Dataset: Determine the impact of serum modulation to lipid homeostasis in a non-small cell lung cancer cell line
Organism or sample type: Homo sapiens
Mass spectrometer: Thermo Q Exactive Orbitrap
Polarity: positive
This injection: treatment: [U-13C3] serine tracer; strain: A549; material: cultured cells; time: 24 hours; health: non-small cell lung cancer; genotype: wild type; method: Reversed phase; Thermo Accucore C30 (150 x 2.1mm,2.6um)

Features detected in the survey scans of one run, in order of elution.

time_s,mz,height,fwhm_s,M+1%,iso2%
1410,878.729,1.8e5,27,-,-
1410,817.720,1.1e5,5,-,-
1410,815.701,9.4e4,12,-,-
1410,893.700,8.6e4,17,-,-
1410,841.800,6.7e5,6,56,19
1410,917.699,5.2e5,7,64,-
1410,840.711,1.4e5,11,-,-
1410,788.572,1.0e5,15,-,-
1410,403.232,9.8e4,194,-,-
1411,787.678,1.6e5,7,54,-
1411,588.316,1.2e5,124,-,-
1411,1058.293,9.2e4,9,-,-
1411,877.725,3.1e5,24,-,-
1411,839.786,1.3e5,7,51,-
1411,866.728,1.1e5,16,-,-
1412,1128.814,2.7e5,6,199,-
1413,1026.847,5.0e5,26,80,-
1413,941.757,1.0e5,21,-,-
1414,865.724,1.6e5,16,-,-
1414,1005.787,1.1e5,14,-,-
1415,617.633,1.0e5,41,-,-
1417,337.074,9.2e4,19,-,-
1420,1006.790,9.9e4,11,-,-
1420,799.758,9.8e4,6,-,-
1421,311.164,9.2e4,177,-,-
1422,798.753,1.4e5,6,-,-
1422,954.837,1.2e5,7,-,-
1423,945.730,5.0e5,7,58,23
1423,1165.323,1.1e5,5,-,-
1423,891.740,9.7e4,15,-,-
1424,1165.823,2.7e5,6,167,-
1424,886.785,6.2e5,27,60,-
1424,904.823,1.0e5,6,-,-
1424,297.184,8.6e4,20,-,-
1425,962.816,7.0e5,9,68,-
1425,956.805,3.9e5,6,69,25
1425,919.714,2.3e5,10,75,-
1425,893.698,1.0e5,3,-,-
1425,788.616,1.1e5,28,-,-
1425,438.306,9.5e4,31,-,-
1425,906.671,9.2e4,9,-,-
1425,556.297,8.9e4,26,-,-
1425,1014.846,8.8e4,5,84,-
1425,289.058,8.5e4,57,-,-
1426,895.714,3.7e5,17,61,21
1426,902.757,1.5e5,36,-,-
1426,967.770,9.4e4,6,74,-
1427,878.806,1.6e5,12,-,-
1427,499.366,1.0e5,78,-,-
1427,848.515,9.5e4,53,-,-
1427,518.496,9.1e4,21,-,-
1427,889.795,8.7e4,6,-,-
1427,603.534,3.0e5,10,35,-
1427,1078.877,1.9e5,7,72,-
1427,572.306,1.1e5,46,-,-
1427,901.745,1.0e5,17,-,-
1427,1354.365,8.8e4,14,-,-
1428,851.250,1.1e5,125,86,-
1428,1378.326,9.2e4,14,-,-
1428,877.798,6.9e5,14,-,-
1428,928.772,1.8e5,20,-,-
1428,941.754,1.8e5,6,61,-
1428,453.238,1.4e5,23,-,-
1428,989.834,1.3e5,7,-,-
1428,911.683,8.5e4,7,-,-
1429,981.786,5.2e5,9,67,-
1429,575.502,5.1e5,13,42,-
1429,870.701,4.8e5,12,36,18
1429,577.517,6.4e5,11,45,-
1429,1052.862,5.1e5,7,87,36
1430,843.683,7.2e5,9,60,16
1430,1202.332,3.0e5,10,-,-
1430,988.830,1.9e5,7,-,-
1430,997.761,1.7e5,7,69,-
1430,516.291,1.0e5,17,-,-
1430,283.169,1.0e5,42,-,-
1430,289.058,9.4e4,39,-,-
1431,912.800,6.2e5,16,69,-
1431,399.250,1.5e5,690,-,-
1431,906.789,1.3e5,14,70,-
1431,925.268,9.6e4,24,-,-
1431,587.310,9.3e4,21,-,-
1431,910.784,6.6e5,6,58,-
1431,523.471,5.0e5,8,36,-
1431,482.153,9.4e4,39,-,-
1431,596.290,8.9e4,41,-,-
1432,303.143,3.4e5,931,-,-
1432,1207.329,1.2e5,7,-,-
1432,240.232,9.9e4,49,-,-
1432,503.107,9.6e4,47,-,-
1432,896.296,9.2e4,27,-,-
1433,515.289,5.9e5,981,-,-
1433,971.744,3.9e5,7,69,31
1433,1202.833,3.5e5,6,194,-
1433,854.758,2.8e5,6,66,-
1433,817.667,2.7e5,6,52,-
1433,630.331,1.8e5,273,-,-
1433,698.358,1.4e5,40,-,-
1433,556.441,1.3e5,189,-,-
1433,332.331,1.0e5,434,-,-
1433,926.268,9.1e4,7,-,-
1433,551.503,4.7e5,10,34,-
1433,880.774,3.6e5,12,70,22
1433,367.269,1.3e5,703,-,-
1433,763.414,9.0e4,47,-,-
1433,760.463,8.7e4,25,-,-
1433,906.671,8.7e4,31,-,-
1434,1206.829,1.6e5,5,-,-
1434,982.821,1.2e5,5,73,-
1434,566.572,8.8e4,39,-,-
1435,945.730,2.9e5,7,-,-
1435,601.518,1.2e5,9,-,-
1435,882.750,8.6e4,12,-,-
1435,253.195,9.4e4,38,-,-
1435,539.522,9.2e4,12,-,-
1436,549.416,9.0e4,6,-,-
1440,958.821,1.3e5,6,61,-
1442,816.713,9.0e4,5,-,-
1442,841.726,1.4e5,8,49,-
1443,1239.844,3.3e5,6,135,-
1443,1239.341,1.4e5,7,-,-
1443,551.483,1.0e5,36,-,-
1443,921.730,1.3e5,29,-,-
1443,815.711,1.2e5,7,-,-
1444,851.783,1.1e5,6,-,-
1444,594.551,1.9e5,6,54,-
1444,997.762,1.4e5,6,74,-
1444,297.184,9.1e4,15,-,-
1444,780.744,8.6e4,6,-,-
1445,914.761,3.2e5,6,66,-
1445,907.763,1.2e5,28,-,-
1445,1058.295,8.5e4,12,-,-
1446,892.827,3.5e5,7,-,-
1446,982.791,2.4e5,9,38,-
1446,1314.313,1.2e5,85,-,-
1446,893.758,2.9e5,17,59,-
1446,754.728,1.1e5,8,-,-
1447,1028.863,4.1e5,10,78,-
1447,1054.878,2.3e5,9,82,35
1447,1378.325,9.0e4,20,-,-
1448,883.715,1.5e5,10,62,-
1448,883.794,1.2e5,13,-,-
1449,867.741,6.5e5,9,59,19
1449,871.838,1.2e5,5,-,-
1450,568.533,6.3e5,6,39,-
1450,556.534,2.2e5,11,41,-
1450,856.774,1.9e5,7,-,-
1450,882.790,1.9e5,16,-,-
1450,940.777,1.8e5,7,76,-
1450,620.564,1.1e5,6,-,-
1450,523.452,8.7e4,18,-,-
1450,971.745,4.1e5,8,64,-
1450,990.847,2.2e5,14,77,-
1450,947.879,1.6e5,8,65,-
1451,563.503,1.2e5,9,-,-
1451,845.750,1.2e5,6,-,-
1451,857.699,1.1e5,9,65,-
1451,446.119,9.2e4,42,-,-
1451,984.833,9.2e4,4,-,-
1451,605.550,9.3e4,8,-,-
1452,841.726,4.6e5,7,60,20
1452,1276.351,2.8e5,8,137,-
1452,918.841,2.2e5,8,-,-
1452,393.297,8.7e4,31,-,-
1453,549.416,9.3e4,11,-,-
1453,910.255,8.7e4,28,-,-
1453,964.831,4.7e5,22,70,-
1453,945.730,3.4e5,7,72,-
1453,712.602,1.5e5,8,52,-
1453,958.820,1.1e5,9,83,-
1453,537.488,1.1e5,5,-,-
1453,922.734,1.0e5,30,-,-
1454,1080.894,1.4e5,6,89,-
1454,982.822,1.3e5,6,57,-
1454,905.756,6.0e5,29,60,-
1454,948.749,1.4e5,12,-,-
1454,273.184,8.5e4,13,-,-
1455,815.710,2.0e5,8,75,-
1455,780.744,1.9e5,8,51,-
1455,888.746,4.9e5,6,63,-
1455,594.550,3.4e5,7,41,-
1455,1100.274,1.0e5,188,-,-
1456,866.811,5.2e5,6,-,-
1456,896.852,2.6e5,6,33,-
1456,906.791,1.9e5,7,48,-
1456,806.760,1.2e5,16,-,-
1458,754.729,1.2e5,6,62,-
1459,716.618,1.6e5,8,50,-
1459,908.805,1.0e5,10,-,-
1460,880.775,1.0e5,6,-,-
1461,337.074,1.1e5,43,-,-
1461,411.093,1.0e5,16,-,-
1461,329.156,8.7e4,17,-,-
1462,1313.862,3.1e5,7,145,-
1462,1313.360,1.2e5,6,-,-
1463,251.149,9.1e4,60,-,-
1464,945.788,8.7e4,7,-,-
1464,1009.818,1.7e5,7,69,-
1465,721.576,8.6e4,38,-,-
1465,250.038,9.3e4,19,-,-
